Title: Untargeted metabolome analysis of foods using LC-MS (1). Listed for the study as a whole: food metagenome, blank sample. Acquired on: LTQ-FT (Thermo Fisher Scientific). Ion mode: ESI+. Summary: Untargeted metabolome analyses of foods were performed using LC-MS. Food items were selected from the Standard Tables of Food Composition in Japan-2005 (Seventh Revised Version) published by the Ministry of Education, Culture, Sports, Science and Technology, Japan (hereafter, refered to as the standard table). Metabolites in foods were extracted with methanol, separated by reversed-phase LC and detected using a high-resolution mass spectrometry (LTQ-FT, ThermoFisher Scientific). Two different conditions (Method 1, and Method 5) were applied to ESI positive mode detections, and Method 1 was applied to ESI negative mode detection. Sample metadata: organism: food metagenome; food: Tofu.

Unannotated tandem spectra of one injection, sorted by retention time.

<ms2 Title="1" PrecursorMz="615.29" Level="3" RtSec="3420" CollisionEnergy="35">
<mass>280.1731 351.2365 365.1072 401.5461 421.5492 439.3555 561.5828 579.4927 597.2861 597.8953</mass>
<RelativeIntensity>72 143 521 108 183 183 364 152 1000 66</RelativeIntensity>
</ms2>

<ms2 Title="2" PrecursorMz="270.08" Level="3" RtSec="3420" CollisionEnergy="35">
<mass>123.8593 152.0163 196.0582 213.0959 214.1757 241.1425 242.0647 243.1599 252.1648 253.1173</mass>
<RelativeIntensity>21 40 23 22 48 92 1000 32 23 27</RelativeIntensity>
</ms2>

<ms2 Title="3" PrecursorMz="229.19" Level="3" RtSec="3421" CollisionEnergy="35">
<mass>168.0687 169.0265 183.1911 197.0436 199.4028 214.1519</mass>
<RelativeIntensity>70 373 35 1000 69 287</RelativeIntensity>
</ms2>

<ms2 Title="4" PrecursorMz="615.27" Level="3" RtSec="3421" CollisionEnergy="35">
<mass>313.2298 539.4571 579.2901 596.5010 597.5560</mass>
<RelativeIntensity>113 196 347 113 1000</RelativeIntensity>
</ms2>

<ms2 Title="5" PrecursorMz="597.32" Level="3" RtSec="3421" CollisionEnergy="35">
<mass>307.4409 311.6296 345.0218 363.3796 403.5378 419.4791 421.3251 552.4131 579.4756</mass>
<RelativeIntensity>395 222 275 112 202 157 785 169 1000</RelativeIntensity>
</ms2>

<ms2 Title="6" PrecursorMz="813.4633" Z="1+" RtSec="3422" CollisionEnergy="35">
<mass>381.3521 403.4870 421.3979 439.2913 457.2869 567.3181 579.2655 597.3480 615.2228 633.1595</mass>
<RelativeIntensity>66 42 308 627 885 35 210 676 1000 283</RelativeIntensity>
</ms2>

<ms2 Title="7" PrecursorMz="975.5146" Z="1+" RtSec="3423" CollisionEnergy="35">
<mass>364.6632 421.3861 439.1141 457.2608 597.2177 615.3220 633.1028 682.9600 802.6892 813.3831</mass>
<RelativeIntensity>213 203 339 1000 217 473 390 202 296 302</RelativeIntensity>
</ms2>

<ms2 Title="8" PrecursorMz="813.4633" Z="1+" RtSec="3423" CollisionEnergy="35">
<mass>421.3810 439.3315 440.3445 457.2639 458.3365 579.5605 597.2592 615.2847 616.3708 633.1335</mass>
<RelativeIntensity>335 555 90 872 71 165 600 1000 71 231</RelativeIntensity>
</ms2>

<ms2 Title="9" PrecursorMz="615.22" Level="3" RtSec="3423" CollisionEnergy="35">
<mass>297.4923 403.8647 411.2663 419.6151 421.4257 433.6130 457.2963 535.2801 579.4384 597.3827</mass>
<RelativeIntensity>43 165 34 98 187 24 97 39 459 1000</RelativeIntensity>
</ms2>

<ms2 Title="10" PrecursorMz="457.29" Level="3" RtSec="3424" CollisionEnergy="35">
<mass>207.2244 245.3020 277.5640 381.6362 393.4054 403.6254 409.4014 421.5802 427.2704 439.3849</mass>
<RelativeIntensity>78 54 53 98 47 96 167 313 107 1000</RelativeIntensity>
</ms2>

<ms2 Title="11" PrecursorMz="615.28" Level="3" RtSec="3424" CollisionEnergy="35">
<mass>261.2694 303.3444 351.1411 364.8390 439.6682 457.0884 567.5007 579.4778 597.4114</mass>
<RelativeIntensity>87 185 293 61 243 94 133 80 1000</RelativeIntensity>
</ms2>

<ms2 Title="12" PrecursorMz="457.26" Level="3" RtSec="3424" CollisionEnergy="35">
<mass>148.9401 156.7879 215.2884 229.3356 273.2178 313.2478 367.4858 403.4109 421.5516 439.4713</mass>
<RelativeIntensity>129 183 191 114 513 184 161 387 294 1000</RelativeIntensity>
</ms2>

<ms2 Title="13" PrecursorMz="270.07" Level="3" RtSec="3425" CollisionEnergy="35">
<mass>151.9507 186.0252 196.0878 214.1230 241.3605 242.1186 253.0972</mass>
<RelativeIntensity>66 42 22 33 89 1000 39</RelativeIntensity>
</ms2>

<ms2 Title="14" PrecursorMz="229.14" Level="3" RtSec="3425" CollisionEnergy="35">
<mass>168.0393 168.9896 184.9322 196.2789 197.0769 198.3711 211.1386 214.1781 214.9818 223.7826</mass>
<RelativeIntensity>150 460 138 117 1000 93 45 422 78 72</RelativeIntensity>
</ms2>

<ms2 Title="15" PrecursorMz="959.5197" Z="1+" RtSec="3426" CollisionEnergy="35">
<mass>457.2628 615.1509 621.1954 633.3115 798.4121 812.4294 813.1569 899.8190 926.5002 931.3285</mass>
<RelativeIntensity>441 803 816 942 611 390 514 687 1000 224</RelativeIntensity>
</ms2>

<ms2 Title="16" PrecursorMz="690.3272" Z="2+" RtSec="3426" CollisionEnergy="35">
<mass>514.4832 561.3190 600.1589 634.6425 655.3498 657.6464 659.1356 674.4007 741.0825 778.6038</mass>
<RelativeIntensity>324 392 428 422 331 613 637 354 1000 411</RelativeIntensity>
</ms2>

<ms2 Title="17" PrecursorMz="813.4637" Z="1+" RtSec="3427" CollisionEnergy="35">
<mass>421.2666 439.2696 440.3839 457.2560 458.2156 597.2620 598.3629 615.2351 616.3238 632.8916</mass>
<RelativeIntensity>559 828 536 1000 411 813 510 811 696 267</RelativeIntensity>
</ms2>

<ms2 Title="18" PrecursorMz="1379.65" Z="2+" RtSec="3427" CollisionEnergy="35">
<mass>1920.9401 1935.1215 1943.2020 1944.7006 1966.3053 1974.4368 1982.1946 1993.1510 1997.5521 1999.9183</mass>
<RelativeIntensity>474 225 463 427 249 244 250 263 260 1000</RelativeIntensity>
</ms2>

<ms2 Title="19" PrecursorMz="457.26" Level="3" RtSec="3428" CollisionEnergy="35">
<mass>139.0840 189.3365 193.3406 218.9293 275.1277 307.1927 381.6934 409.3771 421.4818 439.4194</mass>
<RelativeIntensity>275 308 376 251 217 82 183 188 266 1000</RelativeIntensity>
</ms2>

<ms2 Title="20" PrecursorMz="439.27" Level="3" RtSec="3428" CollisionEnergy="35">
<mass>146.9792 203.1323 204.8487 207.4291 217.2760 255.4910 259.3513 281.1816 409.4909 421.5470</mass>
<RelativeIntensity>205 578 438 186 780 246 372 386 394 1000</RelativeIntensity>
</ms2>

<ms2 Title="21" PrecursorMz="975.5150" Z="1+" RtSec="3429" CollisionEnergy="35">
<mass>439.3074 457.2445 482.8388 537.0317 597.2841 615.4300 633.0349 759.3727 813.4111 963.4810</mass>
<RelativeIntensity>346 165 186 181 386 1000 655 168 290 296</RelativeIntensity>
</ms2>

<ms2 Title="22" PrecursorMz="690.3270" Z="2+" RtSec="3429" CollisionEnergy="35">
<mass>396.5725 528.6725 588.4173 642.0097 658.6798 672.3447 842.3580 882.1304 895.4072 959.1399</mass>
<RelativeIntensity>388 634 398 279 697 271 383 372 456 1000</RelativeIntensity>
</ms2>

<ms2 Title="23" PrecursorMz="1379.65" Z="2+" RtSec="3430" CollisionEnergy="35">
<mass>1823.4154 1904.8739 1910.3737 1921.4364 1924.2401 1933.6014 1962.0032 1963.1886 1983.0311 1997.8065</mass>
<RelativeIntensity>166 115 818 124 230 122 165 1000 169 380</RelativeIntensity>
</ms2>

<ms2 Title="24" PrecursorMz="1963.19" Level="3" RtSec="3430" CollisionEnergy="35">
<mass>1881.5872 1885.2893 1895.9587 1905.5361 1918.2170 1925.6824 1936.6663 1952.6829 1953.7000 1958.6335</mass>
<RelativeIntensity>1000 442 447 356 692 648 357 341 575 511</RelativeIntensity>
</ms2>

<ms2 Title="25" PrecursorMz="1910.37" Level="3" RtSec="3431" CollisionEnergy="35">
<mass>1801.1865 1839.1082 1841.6755 1843.3687 1853.1111 1872.1348 1878.9036 1881.3877 1899.8870 1901.4456</mass>
<RelativeIntensity>611 432 523 292 1000 491 578 273 333 747</RelativeIntensity>
</ms2>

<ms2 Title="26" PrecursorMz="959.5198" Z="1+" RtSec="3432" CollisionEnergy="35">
<mass>389.9535 393.0515 420.4378 440.4604 527.3562 615.4737 633.2231 814.3441</mass>
<RelativeIntensity>130 137 434 422 212 292 236 1000</RelativeIntensity>
</ms2>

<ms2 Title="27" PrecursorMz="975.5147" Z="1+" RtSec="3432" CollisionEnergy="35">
<mass>421.4928 431.4505 439.2614 590.6056 614.7740 615.7438 632.1426 634.0387 752.4191 926.5812</mass>
<RelativeIntensity>385 147 417 195 171 202 141 1000 225 390</RelativeIntensity>
</ms2>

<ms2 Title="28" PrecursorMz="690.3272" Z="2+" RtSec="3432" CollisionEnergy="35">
<mass>303.5428 419.6395 448.1471 616.9598 717.3375 813.4628 895.2016 959.4514 1053.1414 1070.5216</mass>
<RelativeIntensity>277 464 413 357 224 413 536 1000 289 445</RelativeIntensity>
</ms2>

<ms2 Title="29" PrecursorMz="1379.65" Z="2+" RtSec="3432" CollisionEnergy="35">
<mass>1886.5966 1911.0861 1930.4739 1967.0455 1968.9543 1973.2590 1979.1038 1986.1243 1993.1918 1995.7814</mass>
<RelativeIntensity>353 954 503 403 1000 404 627 376 481 614</RelativeIntensity>
</ms2>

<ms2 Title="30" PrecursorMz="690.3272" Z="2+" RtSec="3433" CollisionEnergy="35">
<mass>347.5255 355.9781 477.3973 609.9353 617.5309 659.2708 673.5936 813.6891 814.3542 1072.0740</mass>
<RelativeIntensity>1000 331 330 334 911 583 699 905 642 930</RelativeIntensity>
</ms2>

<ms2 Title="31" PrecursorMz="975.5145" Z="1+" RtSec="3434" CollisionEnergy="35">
<mass>439.3838 457.4910 458.7076 598.5515 615.2850 616.6050 633.1435 652.3500 672.4010 814.2014</mass>
<RelativeIntensity>977 363 335 838 667 1000 362 231 552 407</RelativeIntensity>
</ms2>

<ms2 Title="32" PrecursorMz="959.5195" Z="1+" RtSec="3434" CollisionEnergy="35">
<mass>658.3170 669.2173 722.3809 756.4766 766.4901 841.6472 870.6639 876.9980 901.0843 942.5589</mass>
<RelativeIntensity>1000 145 194 188 197 156 156 156 148 379</RelativeIntensity>
</ms2>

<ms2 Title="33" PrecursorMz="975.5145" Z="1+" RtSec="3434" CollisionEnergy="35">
<mass>440.1553 441.3547 615.2207 620.9386 633.9969 634.8801 665.4732 813.9242 927.2913 966.4307</mass>
<RelativeIntensity>369 180 1000 197 249 172 233 341 300 801</RelativeIntensity>
</ms2>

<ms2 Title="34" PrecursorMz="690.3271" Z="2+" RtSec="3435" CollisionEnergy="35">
<mass>276.3602 303.3996 419.5739 528.4255 536.2507 589.4424 814.4188 959.8379 1071.5824 1084.1285</mass>
<RelativeIntensity>290 385 359 694 301 413 437 1000 395 421</RelativeIntensity>
</ms2>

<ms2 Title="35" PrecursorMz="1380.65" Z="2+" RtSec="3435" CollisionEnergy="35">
<mass>1908.3586 1942.8341 1947.2322 1964.3821 1987.9142 1988.5704 1993.3469 1994.3474 1996.5731 1999.6490</mass>
<RelativeIntensity>915 1000 168 195 865 257 339 139 626 235</RelativeIntensity>
</ms2>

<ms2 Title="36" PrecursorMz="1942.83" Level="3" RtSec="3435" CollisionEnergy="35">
<mass>1853.9009 1863.5745 1885.6936 1899.8528 1900.6794 1902.0950 1907.6018 1917.4617 1921.5100 1933.2590</mass>
<RelativeIntensity>151 220 87 1000 235 348 126 101 104 451</RelativeIntensity>
</ms2>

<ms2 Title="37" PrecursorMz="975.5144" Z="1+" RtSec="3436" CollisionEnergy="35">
<mass>383.1776 456.7468 458.3805 459.3076 616.4567 617.4607 765.5275 814.7177 869.1898 917.2255</mass>
<RelativeIntensity>185 232 233 144 442 582 341 148 1000 230</RelativeIntensity>
</ms2>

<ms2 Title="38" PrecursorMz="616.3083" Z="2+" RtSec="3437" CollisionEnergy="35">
<mass>351.0800 421.5411 453.2247 469.3635 486.7318 487.3717 579.3587 597.3041 598.3386 599.0961</mass>
<RelativeIntensity>90 67 139 120 94 1000 70 298 194 70</RelativeIntensity>
</ms2>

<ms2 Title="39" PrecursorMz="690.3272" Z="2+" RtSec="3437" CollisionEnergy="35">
<mass>339.9450 597.2010 604.9329 617.7454 655.2206 659.4062 813.8831 866.8168 959.2634 1072.1335</mass>
<RelativeIntensity>328 349 484 1000 446 343 744 741 473 523</RelativeIntensity>
</ms2>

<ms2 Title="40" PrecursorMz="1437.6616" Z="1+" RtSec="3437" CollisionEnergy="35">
<mass>554.4996 622.9308 750.7922 1200.3647 1291.6482 1364.0354 1400.5399</mass>
<RelativeIntensity>74 50 489 111 51 203 1000</RelativeIntensity>
</ms2>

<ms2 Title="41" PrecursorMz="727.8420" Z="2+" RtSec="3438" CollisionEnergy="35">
<mass>288.9958 366.2922 469.0597 538.5689 568.3441 663.6083 813.1457 975.2128 1128.8926 1244.7506</mass>
<RelativeIntensity>523 596 1000 424 704 491 426 765 559 489</RelativeIntensity>
</ms2>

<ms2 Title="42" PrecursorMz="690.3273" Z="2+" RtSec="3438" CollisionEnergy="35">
<mass>248.2539 527.1152 573.2003 573.8208 583.3996 619.1412 644.6218 654.3039 813.1608 1185.7319</mass>
<RelativeIntensity>571 1000 493 555 607 567 724 504 586 560</RelativeIntensity>
</ms2>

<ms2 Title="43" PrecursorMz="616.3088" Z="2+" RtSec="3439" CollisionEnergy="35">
<mass>365.1939 421.5104 439.4741 453.8338 462.0289 469.5010 487.3395 597.4199 598.2459 599.1362</mass>
<RelativeIntensity>85 145 78 133 101 171 1000 216 185 105</RelativeIntensity>
</ms2>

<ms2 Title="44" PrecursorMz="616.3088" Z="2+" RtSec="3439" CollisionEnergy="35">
<mass>453.0380 454.0515 462.0585 487.2791 535.1154 543.1137 598.3911 599.1245 747.2870 923.0974</mass>
<RelativeIntensity>166 159 1000 544 398 503 138 160 143 477</RelativeIntensity>
</ms2>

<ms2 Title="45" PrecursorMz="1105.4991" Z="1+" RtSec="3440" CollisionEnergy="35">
<mass>902.4410 928.4314 929.8208 930.4302 946.4452 956.4236 974.3770 1043.6987 1077.0955 1087.4506</mass>
<RelativeIntensity>194 132 186 1000 80 418 631 97 75 763</RelativeIntensity>
</ms2>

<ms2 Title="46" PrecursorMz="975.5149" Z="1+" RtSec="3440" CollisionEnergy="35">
<mass>277.1763 428.4608 617.3071 632.9900 747.2349 815.4896 863.5221 875.3961 954.8411 959.4328</mass>
<RelativeIntensity>319 298 430 478 333 1000 584 420 346 572</RelativeIntensity>
</ms2>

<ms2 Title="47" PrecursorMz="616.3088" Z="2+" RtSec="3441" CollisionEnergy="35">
<mass>380.8965 421.5143 462.0755 469.4694 487.3428 535.0323 543.0804 599.2255 622.0535 923.2825</mass>
<RelativeIntensity>196 125 404 96 1000 286 224 98 113 329</RelativeIntensity>
</ms2>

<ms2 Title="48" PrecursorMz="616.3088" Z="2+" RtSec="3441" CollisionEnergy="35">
<mass>372.0696 453.0694 454.0734 462.0497 487.2964 535.0594 543.0425 598.3622 747.2972 923.3356</mass>
<RelativeIntensity>163 288 258 1000 394 755 920 180 373 750</RelativeIntensity>
</ms2>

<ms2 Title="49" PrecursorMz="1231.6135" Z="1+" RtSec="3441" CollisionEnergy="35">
<mass>709.8143</mass>
<RelativeIntensity>1000</RelativeIntensity>
</ms2>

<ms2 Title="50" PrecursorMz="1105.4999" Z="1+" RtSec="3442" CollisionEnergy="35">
<mass>885.4232 902.4127 929.7183 930.3383 946.1974 956.2598 974.4198 1077.6282 1087.3695 1088.4875</mass>
<RelativeIntensity>51 339 254 938 99 563 799 124 1000 115</RelativeIntensity>
</ms2>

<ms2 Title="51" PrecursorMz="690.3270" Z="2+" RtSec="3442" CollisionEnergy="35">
<mass>527.3315 532.7314 543.5322 616.2564 624.5212 672.1679 714.1619 919.4741 959.2595 1032.1072</mass>
<RelativeIntensity>304 228 254 276 153 773 778 164 1000 177</RelativeIntensity>
</ms2>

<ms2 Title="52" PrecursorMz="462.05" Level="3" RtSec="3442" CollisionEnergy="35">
<mass>158.8039 252.7775 275.3548 283.9344 371.9178</mass>
<RelativeIntensity>129 164 74 512 1000</RelativeIntensity>
</ms2>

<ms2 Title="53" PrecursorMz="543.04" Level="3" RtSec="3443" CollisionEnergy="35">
<mass>283.1269 293.0691 355.2705 384.3925 461.9988</mass>
<RelativeIntensity>879 919 1000 465 511</RelativeIntensity>
</ms2>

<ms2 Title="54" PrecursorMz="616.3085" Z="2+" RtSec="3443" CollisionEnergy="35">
<mass>372.1791 447.1996 452.9384 462.1015 487.2781 535.0272 543.0788 747.2739 761.0778 923.2896</mass>
<RelativeIntensity>180 136 408 1000 229 641 935 277 164 715</RelativeIntensity>
</ms2>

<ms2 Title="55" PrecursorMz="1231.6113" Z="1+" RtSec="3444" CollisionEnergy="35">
<mass>624.1180 719.2706 1084.6830 1187.3761</mass>
<RelativeIntensity>426 1000 359 170</RelativeIntensity>
</ms2>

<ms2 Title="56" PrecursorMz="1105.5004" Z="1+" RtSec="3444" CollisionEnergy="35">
<mass>901.9213 902.5287 930.3385 946.2758 956.3370 974.2618 1004.3191 1070.2810 1086.8639 1087.4686</mass>
<RelativeIntensity>63 195 1000 165 621 941 46 36 47 778</RelativeIntensity>
</ms2>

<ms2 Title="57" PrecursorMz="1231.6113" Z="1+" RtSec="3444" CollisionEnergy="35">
<mass>920.4952 1006.0020 1018.6238 1023.8872</mass>
<RelativeIntensity>1000 510 288 835</RelativeIntensity>
</ms2>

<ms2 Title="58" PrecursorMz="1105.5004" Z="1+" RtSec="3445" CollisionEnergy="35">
<mass>902.3818 903.3167 930.3123 931.3601 956.3018 957.4211 974.2264 975.2366 1087.4185 1088.4563</mass>
<RelativeIntensity>280 312 859 649 323 609 1000 837 560 666</RelativeIntensity>
</ms2>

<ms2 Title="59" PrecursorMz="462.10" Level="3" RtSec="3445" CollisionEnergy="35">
<mass>152.0021</mass>
<RelativeIntensity>1000</RelativeIntensity>
</ms2>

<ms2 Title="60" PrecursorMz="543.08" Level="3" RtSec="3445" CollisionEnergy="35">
<mass>379.6727 462.1321</mass>
<RelativeIntensity>223 1000</RelativeIntensity>
</ms2>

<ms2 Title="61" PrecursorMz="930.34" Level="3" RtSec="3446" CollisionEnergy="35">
<mass>268.4222 561.5238 722.3311 744.4290 767.1309 885.1193 902.4468 913.2608</mass>
<RelativeIntensity>36 78 81 61 21 204 1000 41</RelativeIntensity>
</ms2>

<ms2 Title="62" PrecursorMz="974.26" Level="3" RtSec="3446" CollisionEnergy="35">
<mass>456.5013 479.7800 597.3965 776.2681 836.0485 930.0623 956.3443 957.8351</mass>
<RelativeIntensity>122 491 315 439 336 1000 652 152</RelativeIntensity>
</ms2>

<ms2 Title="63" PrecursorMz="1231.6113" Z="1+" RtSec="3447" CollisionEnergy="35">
<mass>337.1450 359.0230 393.0521 1030.7063 1167.4493</mass>
<RelativeIntensity>685 105 193 1000 118</RelativeIntensity>
</ms2>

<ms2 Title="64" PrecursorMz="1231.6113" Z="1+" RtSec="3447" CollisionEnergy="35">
<mass>384.1994 600.5347 1151.3954 1212.8088</mass>
<RelativeIntensity>358 142 260 1000</RelativeIntensity>
</ms2>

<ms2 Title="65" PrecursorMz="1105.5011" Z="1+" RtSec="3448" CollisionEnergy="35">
<mass>902.3313 903.4005 930.3326 931.3765 956.2186 957.5074 974.2727 975.2980 1087.3113 1088.4098</mass>
<RelativeIntensity>241 181 994 353 330 308 1000 337 419 688</RelativeIntensity>
</ms2>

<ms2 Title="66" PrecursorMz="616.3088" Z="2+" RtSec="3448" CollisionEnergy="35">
<mass>453.0124 454.2961 462.0392 462.6556 469.3871 487.3350 535.0138 543.3063 923.1733 924.1739</mass>
<RelativeIntensity>406 227 669 1000 278 433 507 856 429 459</RelativeIntensity>
</ms2>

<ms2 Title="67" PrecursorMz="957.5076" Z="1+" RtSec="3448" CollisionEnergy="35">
<mass>437.1395 598.0146 634.3090 688.1493 794.3066 844.4484 912.1036 939.5583 940.8381 945.2851</mass>
<RelativeIntensity>304 508 489 248 410 792 242 158 268 1000</RelativeIntensity>
</ms2>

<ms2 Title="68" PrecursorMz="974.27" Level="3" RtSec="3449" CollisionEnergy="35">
<mass>294.6688 901.0973 902.3943 939.5897 946.5683 956.6494</mass>
<RelativeIntensity>353 371 294 448 1000 216</RelativeIntensity>
</ms2>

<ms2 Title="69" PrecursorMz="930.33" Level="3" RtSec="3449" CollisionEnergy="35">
<mass>717.8510 885.2849 902.3356</mass>
<RelativeIntensity>23 88 1000</RelativeIntensity>
</ms2>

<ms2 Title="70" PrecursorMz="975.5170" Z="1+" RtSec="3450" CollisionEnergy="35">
<mass>439.5269 456.5197 457.2484 579.5891 597.2410 614.2962 615.4025 631.6360 633.1151 813.1901</mass>
<RelativeIntensity>83 69 256 77 248 154 1000 57 213 242</RelativeIntensity>
</ms2>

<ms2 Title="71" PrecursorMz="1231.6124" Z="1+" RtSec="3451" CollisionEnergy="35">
<mass>403.8898 948.8859 963.6764</mass>
<RelativeIntensity>312 1000 271</RelativeIntensity>
</ms2>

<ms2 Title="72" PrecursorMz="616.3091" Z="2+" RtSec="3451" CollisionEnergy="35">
<mass>447.4913 453.2319 462.3287 469.2988 487.3041 535.3628 543.4785 747.2902 923.3143 924.2769</mass>
<RelativeIntensity>201 271 943 299 326 1000 552 201 434 506</RelativeIntensity>
</ms2>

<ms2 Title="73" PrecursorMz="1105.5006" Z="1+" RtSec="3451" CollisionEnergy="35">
<mass>902.3314 903.3827 930.2356 931.2416 956.3324 957.4479 974.2401 975.2959 1087.3721 1088.3418</mass>
<RelativeIntensity>263 135 1000 365 316 296 946 472 521 283</RelativeIntensity>
</ms2>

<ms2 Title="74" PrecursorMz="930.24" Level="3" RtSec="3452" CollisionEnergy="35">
<mass>884.5643 885.3457 886.6054 901.8224 902.4566 912.6710</mass>
<RelativeIntensity>43 113 20 29 1000 33</RelativeIntensity>
</ms2>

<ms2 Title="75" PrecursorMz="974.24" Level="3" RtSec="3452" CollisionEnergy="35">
<mass>930.6537 956.3228</mass>
<RelativeIntensity>917 1000</RelativeIntensity>
</ms2>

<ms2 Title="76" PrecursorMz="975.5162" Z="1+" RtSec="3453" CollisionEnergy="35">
<mass>325.1194 421.4279 439.2067 457.3572 597.4129 615.2510 633.2123 813.0903 843.5302 893.8578</mass>
<RelativeIntensity>200 133 396 554 398 1000 158 460 194 150</RelativeIntensity>
</ms2>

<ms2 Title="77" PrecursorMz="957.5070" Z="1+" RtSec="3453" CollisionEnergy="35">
<mass>455.3575 571.7368 630.4346 709.3361 769.2380 921.1685</mass>
<RelativeIntensity>894 1000 376 382 264 378</RelativeIntensity>
</ms2>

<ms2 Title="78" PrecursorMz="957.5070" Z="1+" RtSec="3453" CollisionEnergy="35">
<mass>473.7877 656.1231 710.1904 796.8934 875.9752 932.3998 940.3984</mass>
<RelativeIntensity>252 258 116 318 80 1000 653</RelativeIntensity>
</ms2>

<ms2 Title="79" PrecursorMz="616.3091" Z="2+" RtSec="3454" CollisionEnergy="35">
<mass>372.5533 453.3327 461.9344 462.7172 535.5120 543.4130 544.1557 748.2833 923.1227 924.2517</mass>
<RelativeIntensity>454 344 546 1000 940 930 195 223 223 757</RelativeIntensity>
</ms2>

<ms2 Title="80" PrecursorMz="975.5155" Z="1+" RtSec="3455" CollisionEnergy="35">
<mass>439.4775 457.4461 501.1161 579.2663 597.2723 615.3006 632.6614 650.9602 812.9762 828.4489</mass>
<RelativeIntensity>256 344 70 113 196 1000 186 56 189 57</RelativeIntensity>
</ms2>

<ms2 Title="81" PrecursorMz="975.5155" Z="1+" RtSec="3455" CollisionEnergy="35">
<mass>457.0957 458.2770 615.7783 633.9741 732.2678 774.5381 786.6635 813.3131 827.7651 912.7779</mass>
<RelativeIntensity>760 308 1000 467 224 338 285 546 365 370</RelativeIntensity>
</ms2>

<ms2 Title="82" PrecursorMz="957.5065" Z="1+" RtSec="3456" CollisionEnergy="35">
<mass>447.3672 613.2312 615.1924 653.0001 665.7977 797.2490 941.0944</mass>
<RelativeIntensity>306 469 1000 615 641 391 775</RelativeIntensity>
</ms2>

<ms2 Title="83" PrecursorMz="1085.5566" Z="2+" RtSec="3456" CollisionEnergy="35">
<mass>1908.4070 1935.0060 1942.8370 1961.8073 1969.2040 1974.6539 1978.5475 1979.9012 1988.3434 1997.1741</mass>
<RelativeIntensity>380 448 1000 855 568 270 431 513 210 281</RelativeIntensity>
</ms2>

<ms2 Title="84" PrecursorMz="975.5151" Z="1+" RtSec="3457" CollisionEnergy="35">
<mass>421.3160 422.1351 439.4880 457.3190 598.3615 615.2828 616.3640 633.3339 799.1546 813.2081</mass>
<RelativeIntensity>350 234 305 342 799 1000 978 234 225 525</RelativeIntensity>
</ms2>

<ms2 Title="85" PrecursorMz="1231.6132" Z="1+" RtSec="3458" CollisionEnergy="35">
<mass>490.4861 827.6451 933.0371 1072.7302 1099.8323 1213.7751</mass>
<RelativeIntensity>892 355 245 793 1000 382</RelativeIntensity>
</ms2>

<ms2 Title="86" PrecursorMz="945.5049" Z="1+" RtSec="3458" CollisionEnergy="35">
<mass>408.9561 421.3578 439.3100 457.2355 571.5565 579.6427 589.0364 597.0993 615.2045 638.6037</mass>
<RelativeIntensity>123 151 796 94 727 132 151 549 1000 89</RelativeIntensity>
</ms2>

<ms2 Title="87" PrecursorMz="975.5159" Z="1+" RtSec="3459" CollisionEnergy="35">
<mass>381.2850 412.3334 421.5066 439.6584 571.3535 598.1516 616.4782 632.9095 917.3883 937.9263</mass>
<RelativeIntensity>230 279 534 471 420 250 377 1000 490 451</RelativeIntensity>
</ms2>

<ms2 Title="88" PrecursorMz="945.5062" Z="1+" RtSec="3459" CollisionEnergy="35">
<mass>421.4912 429.6964 439.2811 457.3818 571.3351 597.5070 615.3112 615.9337 747.6369 851.1050</mass>
<RelativeIntensity>363 82 386 373 156 536 1000 101 118 258</RelativeIntensity>
</ms2>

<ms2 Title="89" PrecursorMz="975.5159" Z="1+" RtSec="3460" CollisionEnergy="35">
<mass>400.1582 458.8502 523.5320 636.1599 721.6017 807.9788 830.8527 895.6772 903.7231 940.2275</mass>
<RelativeIntensity>209 499 343 193 218 254 210 311 423 1000</RelativeIntensity>
</ms2>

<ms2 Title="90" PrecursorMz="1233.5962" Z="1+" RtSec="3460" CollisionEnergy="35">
<mass>426.9420 610.4738 889.0176 1214.7957</mass>
<RelativeIntensity>464 508 1000 631</RelativeIntensity>
</ms2>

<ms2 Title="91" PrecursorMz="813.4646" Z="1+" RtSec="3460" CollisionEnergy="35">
<mass>421.3070 427.2676 439.3204 456.8305 457.4829 579.3718 597.3291 614.2798 615.2003 632.8696</mass>
<RelativeIntensity>462 79 1000 256 876 247 349 81 945 114</RelativeIntensity>
</ms2>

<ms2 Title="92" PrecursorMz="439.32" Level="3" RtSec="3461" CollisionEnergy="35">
<mass>201.3080 215.1597 217.0144 243.5237 327.0482 369.5994 381.7799 411.2270 421.1979 421.8200</mass>
<RelativeIntensity>647 802 620 255 206 754 540 191 1000 393</RelativeIntensity>
</ms2>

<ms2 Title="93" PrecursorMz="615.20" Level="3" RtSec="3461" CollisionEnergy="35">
<mass>229.4695 257.2651 280.2494 377.0189 451.4562 481.9741 579.5434 597.4096</mass>
<RelativeIntensity>102 180 163 126 119 308 1000 775</RelativeIntensity>
</ms2>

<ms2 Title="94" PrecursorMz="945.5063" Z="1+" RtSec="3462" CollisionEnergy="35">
<mass>351.4193 419.8174 421.3283 457.3785 571.6678 579.4744 589.0037 597.4774 615.2352 729.8070</mass>
<RelativeIntensity>145 128 494 594 221 133 146 1000 411 124</RelativeIntensity>
</ms2>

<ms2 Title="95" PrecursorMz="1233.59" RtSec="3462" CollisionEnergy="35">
<mass>497.2627 528.4472 1135.3535 1204.8413</mass>
<RelativeIntensity>1000 219 175 278</RelativeIntensity>
</ms2>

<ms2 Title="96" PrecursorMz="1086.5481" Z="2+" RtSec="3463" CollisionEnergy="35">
<mass>1895.1888 1898.9457 1944.9530 1955.8053 1957.3938 1973.6902 1985.2888 1990.1503 1995.1340 1998.3768</mass>
<RelativeIntensity>107 232 160 111 576 1000 124 940 644 128</RelativeIntensity>
</ms2>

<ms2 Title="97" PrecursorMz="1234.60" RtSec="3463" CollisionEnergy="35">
<mass>463.2834 552.2108 553.3497 615.5503 717.3029 995.3384 1121.2166</mass>
<RelativeIntensity>440 213 524 616 1000 447 405</RelativeIntensity>
</ms2>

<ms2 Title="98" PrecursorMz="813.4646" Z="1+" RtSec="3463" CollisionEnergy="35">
<mass>331.8151 438.3328 439.3686 454.9924 457.2620 597.2637 613.4096 614.3332 615.3240 632.7047</mass>
<RelativeIntensity>159 396 407 169 640 244 254 207 1000 197</RelativeIntensity>
</ms2>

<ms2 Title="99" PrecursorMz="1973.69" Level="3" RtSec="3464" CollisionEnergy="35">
<mass>1764.6462 1897.7783 1915.2424 1924.0896 1926.3313 1939.4155 1947.0520 1961.1228 1966.4392 1968.4148</mass>
<RelativeIntensity>182 245 292 432 567 186 202 114 195 1000</RelativeIntensity>
</ms2>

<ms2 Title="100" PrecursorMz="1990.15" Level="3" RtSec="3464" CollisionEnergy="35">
<mass>1895.4155 1897.3140 1903.3765 1921.7505 1932.5286 1946.1970 1953.1404 1955.3374 1969.7529 1974.0149</mass>
<RelativeIntensity>359 399 1000 386 420 373 362 451 382 445</RelativeIntensity>
</ms2>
